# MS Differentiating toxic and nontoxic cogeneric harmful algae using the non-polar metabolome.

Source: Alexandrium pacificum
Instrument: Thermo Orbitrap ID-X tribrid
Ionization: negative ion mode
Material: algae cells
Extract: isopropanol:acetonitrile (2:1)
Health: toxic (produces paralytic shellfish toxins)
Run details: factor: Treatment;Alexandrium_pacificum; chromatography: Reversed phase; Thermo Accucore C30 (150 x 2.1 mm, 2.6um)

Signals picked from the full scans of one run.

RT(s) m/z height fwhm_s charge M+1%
68 441.286 6.1e5 33 1 33
68 453.286 4.2e5 30 - -
68 527.324 3.4e5 35 - -
68 159.975 3.1e5 27 - -
68 337.238 2.7e5 10 - -
68 599.343 2.6e5 15 - -
68 423.275 2.6e5 27 - -
68 553.340 2.2e5 40 - -
68 373.259 2.0e5 16 - -
68 657.385 1.5e5 39 - -
68 479.302 1.4e5 37 - -
68 379.249 1.4e5 21 - -
68 667.370 1.2e5 17 - -
68 512.961 1.1e5 4 - -
69 495.297 2.3e5 22 - -
69 421.155 1.5e5 7 - -
69 539.324 2.3e5 32 1 37
69 309.153 2.1e5 11 - -
70 1127.724 2.7e5 8 1 54
70 498.316 1.4e5 34 - -
70 715.391 1.5e5 11 - -
70 454.290 1.2e5 28 - -
70 719.340 1.2e5 5 - -
70 176.826 1.1e5 18 - -
70 275.166 1.1e5 8 - -
71 299.223 6.1e5 11 - -
71 174.827 2.0e5 15 - -
71 242.083 1.4e5 7 - -
71 1123.649 1.3e5 5 1 54
71 241.181 1.1e5 12 - -
72 174.829 3.3e5 20 - -
72 499.172 2.1e5 7 - -
72 687.310 1.7e5 5 - -
72 226.995 1.1e5 11 - -
73 172.832 3.5e5 18 - -
73 368.252 2.9e5 18 - -
73 677.281 1.5e5 10 - -
73 801.288 1.3e5 7 - -
74 411.275 5.1e5 39 - -
75 523.329 1.8e5 36 - -
76 255.197 5.2e5 9 1 17
76 529.339 2.5e5 35 1 40
76 509.313 2.1e5 29 - -
76 384.124 1.7e5 8 - -
76 415.270 5.3e5 28 - -
76 1166.654 3.8e5 7 - -
76 412.279 1.4e5 34 - -
76 437.023 1.2e5 44 - -
77 502.339 1.4e5 8 - -
78 208.098 5.9e5 7 1 14
78 583.348 2.5e5 35 - -
78 1165.650 5.9e5 6 - -
78 413.291 4.8e5 29 - -
78 562.956 3.3e5 6 - -
78 289.181 2.5e5 13 - -
78 215.165 2.0e5 8 - -
78 1167.657 1.6e5 7 - -
78 286.211 1.3e5 13 - -
78 391.216 1.2e5 9 - -
79 512.332 1.4e5 6 - -
79 315.254 1.4e5 12 - -
79 529.249 1.1e5 13 - -
79 199.805 4.7e5 5 - -
79 497.313 3.9e5 36 - -
79 709.321 3.7e5 8 1 42
79 673.344 3.3e5 9 1 29
80 416.274 1.6e5 14 - -
80 323.223 5.8e5 10 1 20
80 985.517 4.7e5 21 1 75
80 467.302 3.6e5 28 - -
80 437.291 2.4e5 29 - -
80 787.337 2.0e5 9 1 43
80 307.192 1.2e5 21 - -
80 643.315 1.2e5 22 - -
81 573.364 1.2e5 43 - -
81 528.327 1.2e5 30 - -
81 195.811 6.5e5 8 - -
81 312.226 2.7e5 12 - -
81 370.268 2.4e5 24 - -
81 627.375 1.5e5 42 - -
81 500.332 1.4e5 38 - -
82 456.305 1.9e5 39 - -
82 547.251 1.5e5 8 - -
82 414.294 1.3e5 18 - -
83 269.213 2.4e5 12 - -
83 585.364 2.0e5 59 - -
83 329.270 1.7e5 8 - -
83 271.228 1.2e5 13 - -
84 545.254 4.8e5 8 - -
84 291.008 1.2e5 36 - -
84 471.234 1.1e5 12 - -
84 455.302 5.3e5 45 - -
84 527.254 5.1e5 9 1 26
84 337.238 3.7e5 11 - -
84 387.275 2.8e5 27 - -
84 833.403 2.6e5 9 1 42
84 509.277 2.3e5 8 1 43
84 599.289 1.4e5 18 - -
84 624.272 1.2e5 7 - -
85 536.345 3.1e5 8 - -
85 391.216 1.6e5 5 - -
85 463.271 6.6e5 13 1 31
85 511.329 3.7e5 45 - -
85 541.339 2.9e5 46 - -
85 669.258 2.3e5 8 1 39
85 173.436 1.5e5 16 - -
85 482.321 1.4e5 37 - -
86 395.280 6.3e5 19 - -
86 357.264 3.8e5 15 1 23
86 293.213 3.7e5 8 1 27
86 401.291 3.5e5 17 - -
86 623.268 3.2e5 8 - -
86 1127.724 3.0e5 5 1 59
86 546.257 2.0e5 8 - -
86 393.265 1.1e5 19 - -
86 593.242 1.9e5 10 - -
86 609.364 1.2e5 35 - -
87 291.197 6.3e5 9 1 25
87 485.313 4.2e5 33 1 27
87 469.237 3.0e5 14 1 30
87 428.310 2.2e5 29 - -
87 567.353 2.2e5 56 - -
87 415.249 1.7e5 15 - -
87 200.859 1.4e5 15 - -
87 499.329 3.7e5 45 - -
87 309.207 2.6e5 13 - -
87 396.284 1.7e5 15 - -
87 821.452 1.6e5 5 1 48
87 315.196 1.3e5 9 - -
88 529.258 1.4e5 9 - -
88 317.212 1.2e5 12 - -
89 507.338 4.8e5 2 - -
89 547.269 4.2e5 7 - -
89 481.318 3.2e5 39 - -
90 612.953 3.7e5 7 - -
90 229.181 2.6e5 8 - -
90 477.323 1.1e5 11 - -
90 487.328 1.3e5 29 - -
90 313.175 1.2e5 7 - -
90 496.337 1.2e5 15 - -
90 547.254 1.1e5 11 - -
91 309.174 7.0e5 8 1 14
91 279.164 2.1e5 9 - -
91 653.390 1.3e5 46 - -
91 580.349 5.0e5 9 1 34
91 313.165 3.3e5 9 - -
91 823.467 2.7e5 6 - -
91 625.284 2.4e5 8 - -
91 671.274 1.8e5 9 - -
91 483.206 1.4e5 10 - -
91 556.348 1.2e5 8 - -
92 422.255 3.0e5 7 1 33
92 721.365 1.9e5 8 - -
92 415.307 1.9e5 14 - -
92 536.233 1.8e5 7 - -
92 289.181 2.3e5 8 - -
92 549.266 1.4e5 7 - -
92 446.313 1.4e5 8 - -
92 376.249 1.4e5 6 - -
92 243.197 1.1e5 20 - -
93 671.349 1.8e5 7 - -
93 824.471 1.4e5 7 - -
93 490.243 1.2e5 7 - -
93 412.226 1.1e5 6 - -
94 627.284 7.3e5 10 - -
94 542.747 4.0e5 7 - -
94 544.745 2.8e5 7 - -
94 548.273 1.5e5 7 - -
94 540.749 2.5e5 7 2 33
95 497.274 1.9e5 11 - -
95 628.287 3.1e5 9 - -
96 481.258 2.2e5 7 - -
96 407.280 1.3e5 20 - -
96 463.217 6.6e5 4 1 26
96 469.318 5.1e5 41 1 32
96 353.200 4.8e5 7 1 17
96 351.254 1.5e5 8 - -
96 541.301 1.1e5 7 - -
97 341.212 4.8e5 11 1 25
97 359.222 2.8e5 16 - -
97 657.331 1.2e5 13 - -
99 293.213 2.3e5 8 - -
101 433.281 1.6e5 7 - -
101 581.331 1.5e5 8 - -
101 521.349 1.4e5 37 - -
101 455.014 1.3e5 10 - -
101 604.349 1.1e5 7 - -
101 435.312 3.0e5 8 - -
101 397.227 2.5e5 7 - -
101 426.294 2.1e5 44 - -
101 525.306 1.8e5 16 - -
101 299.259 1.6e5 8 - -
101 556.357 1.2e5 12 - -
101 249.150 1.1e5 6 - -
102 263.166 2.3e5 9 - -
102 405.017 1.3e5 35 - -
102 259.002 1.3e5 20 - -
102 771.381 1.2e5 7 - -
102 192.989 1.1e5 35 - -
102 612.383 1.1e5 13 - -
102 455.338 7.9e5 27 - -
102 427.307 7.5e5 28 - -
102 513.344 5.0e5 42 - -
102 446.245 1.9e5 7 - -
102 641.390 1.8e5 36 - -
102 741.443 1.4e5 14 - -
102 421.296 1.3e5 14 - -
102 720.344 1.3e5 8 - -
102 226.995 1.2e5 15 - -
102 497.232 1.1e5 18 - -
103 457.318 7.2e5 12 1 23
103 674.352 4.2e5 8 1 34
103 465.323 3.8e5 14 - -
103 571.385 3.2e5 38 1 51
103 479.339 2.9e5 33 1 35
103 440.310 2.8e5 8 - -
103 551.360 2.5e5 23 - -
103 501.344 1.8e5 14 - -
103 681.421 1.6e5 25 - -
103 651.299 1.6e5 6 - -
103 1144.679 1.6e5 3 - -
103 699.432 1.4e5 20 - -
103 357.207 1.3e5 6 - -
103 683.401 1.3e5 38 - -
104 365.269 8.0e5 7 1 28
104 371.280 7.9e5 9 1 26
104 425.291 6.2e5 44 - -
104 546.345 4.8e5 6 1 32
104 495.334 4.4e5 35 - -
104 596.335 4.0e5 8 1 39
104 886.551 3.8e5 4 1 48
104 655.406 2.6e5 7 - -
104 357.301 2.2e5 6 - -
104 587.380 1.6e5 12 - -
104 629.390 1.5e5 44 - -
104 711.432 1.4e5 10 - -
104 323.013 1.4e5 39 - -
104 711.501 1.4e5 4 - -
104 621.400 1.4e5 8 - -
104 768.427 1.3e5 4 - -
104 327.190 1.3e5 7 - -
104 535.365 1.2e5 11 - -
104 447.289 1.1e5 7 - -
104 593.369 1.2e5 20 - -
104 559.384 1.1e5 8 - -
105 433.181 3.2e5 6 1 32
105 469.279 2.3e5 8 - -
105 537.345 2.2e5 16 - -
105 454.326 1.9e5 18 - -
105 393.228 1.6e5 8 - -
105 439.307 7.7e5 36 - -
105 559.312 4.9e5 6 1 31
105 703.439 4.4e5 4 1 52
105 555.353 3.6e5 46 - -
105 381.243 2.7e5 7 - -
105 581.369 2.7e5 21 - -
105 666.386 2.7e5 5 1 42
105 599.380 2.6e5 23 1 34
105 611.380 2.5e5 33 - -
105 673.415 2.1e5 4 - -
105 597.364 2.0e5 50 - -
105 565.374 1.8e5 12 1 48
105 667.406 1.7e5 7 - -
105 384.320 1.3e5 12 - -
105 472.337 1.2e5 15 - -
105 456.220 1.2e5 4 - -
105 423.275 1.1e5 7 - -
106 429.322 5.2e5 12 - -
106 577.301 3.1e5 4 1 29
106 421.220 3.0e5 3 - -
106 451.307 2.6e5 9 - -
106 504.147 2.3e5 4 - -
106 543.355 2.2e5 35 - -
106 447.220 1.8e5 4 - -
106 455.211 1.5e5 4 - -
106 643.406 1.5e5 27 - -
106 685.417 1.4e5 19 - -
106 702.442 1.4e5 4 - -
106 525.344 3.9e5 37 - -
106 691.349 2.6e5 13 - -
106 250.145 2.5e5 6 - -
106 515.360 2.4e5 18 - -
106 447.149 1.4e5 3 - -
106 312.263 1.3e5 3 - -
106 743.459 1.2e5 9 - -
107 571.294 1.7e5 6 - -
107 353.214 2.0e5 10 - -
107 469.227 1.3e5 4 - -
108 707.378 1.6e5 9 - -
109 311.259 4.1e5 7 - -
109 520.350 3.7e5 6 - -
109 641.336 2.0e5 14 - -
109 570.372 1.6e5 26 - -
109 611.356 1.5e5 5 - -
109 481.258 1.4e5 6 - -
109 653.301 1.2e5 8 - -
109 170.833 6.5e5 4 - -
109 168.836 3.3e5 6 - -
109 498.353 3.1e5 18 - -
109 172.830 3.1e5 5 - -
109 313.275 2.8e5 7 - -
109 514.348 1.8e5 18 - -
109 383.259 1.7e5 4 - -
109 692.352 1.4e5 12 - -
109 601.395 1.3e5 15 - -
109 172.832 1.3e5 3 - -
109 669.331 1.1e5 6 - -
109 719.365 1.1e5 6 - -
110 313.239 5.6e5 12 1 22
110 527.360 5.5e5 15 - -
110 539.360 5.0e5 26 - -
110 423.236 4.8e5 5 1 25
110 506.162 4.4e5 4 - -
110 449.236 3.3e5 4 - -
110 471.333 3.1e5 22 - -
110 443.302 2.9e5 13 - -
110 613.395 2.9e5 28 1 40
110 557.369 2.8e5 25 - -
110 615.411 2.0e5 20 - -
110 651.411 1.9e5 8 - -
110 200.859 1.6e5 10 - -
110 584.388 1.5e5 17 - -
110 623.379 1.5e5 27 - -
110 486.352 1.5e5 27 - -
110 422.240 1.3e5 3 - -
110 685.362 1.2e5 12 - -
110 483.333 7.8e5 26 1 33
110 553.376 7.0e5 31 1 28
110 453.323 6.8e5 19 - -
110 379.285 4.7e5 7 1 32
110 569.369 4.2e5 35 - -
110 595.385 3.8e5 18 1 34
110 371.316 3.5e5 9 - -
110 507.274 3.0e5 5 - -
110 353.215 2.6e5 5 - -
110 637.395 1.9e5 16 - -
110 430.326 1.9e5 13 - -
110 640.415 1.9e5 8 - -
110 909.449 1.8e5 6 - -
110 526.348 1.6e5 7 - -
110 517.331 1.4e5 8 - -
110 859.449 1.4e5 12 - -
110 683.347 1.3e5 18 - -
110 629.336 1.2e5 12 - -
111 470.357 4.2e5 8 - -
111 608.380 2.4e5 6 - -
111 524.369 2.0e5 24 - -
111 335.190 1.5e5 4 - -
111 341.004 1.4e5 4 - -
111 397.169 1.3e5 3 - -
111 625.305 1.2e5 8 - -
111 409.239 1.1e5 4 - -
111 639.320 1.1e5 6 - -
111 443.338 6.2e5 11 1 30
111 449.164 5.7e5 5 - -
111 583.385 4.5e5 18 - -
111 706.474 4.2e5 4 - -
111 509.349 4.1e5 28 1 39
111 159.975 3.6e5 13 - -
111 627.411 3.4e5 34 - -
111 625.395 2.9e5 19 1 53
111 395.244 2.6e5 6 - -
111 733.394 2.0e5 4 - -
111 156.981 1.8e5 11 - -
111 621.401 1.6e5 8 - -
111 667.352 1.6e5 9 - -
111 764.396 1.5e5 3 - -
111 861.434 1.5e5 4 - -
111 781.511 1.4e5 7 - -
111 610.404 1.4e5 25 - -
111 580.393 1.2e5 16 - -
111 684.441 1.2e5 10 - -
112 257.213 6.1e5 6 1 20
112 712.947 5.3e5 10 - -
112 418.263 2.8e5 4 - -
112 528.364 1.9e5 25 - -
112 540.364 1.8e5 18 - -
112 657.422 1.8e5 11 - -
112 342.273 1.6e5 8 - -
112 487.365 1.5e5 13 - -
112 607.385 1.4e5 17 - -
112 839.517 1.2e5 6 - -
112 552.364 1.2e5 19 - -
112 457.354 3.2e5 22 - -
112 458.236 1.6e5 4 - -
112 627.320 1.4e5 12 - -
112 725.448 1.4e5 31 - -
112 485.283 1.3e5 4 - -
112 698.457 1.2e5 21 - -
113 395.153 2.3e5 6 - -
113 303.200 1.5e5 6 - -
113 160.974 1.4e5 10 - -
113 697.417 1.3e5 27 - -
113 642.430 1.3e5 13 - -
113 461.268 1.2e5 8 - -
113 613.341 1.1e5 6 - -
113 307.195 6.0e5 7 1 21
113 639.411 3.2e5 32 - -
113 438.331 2.2e5 12 - -
113 701.210 2.1e5 6 - -
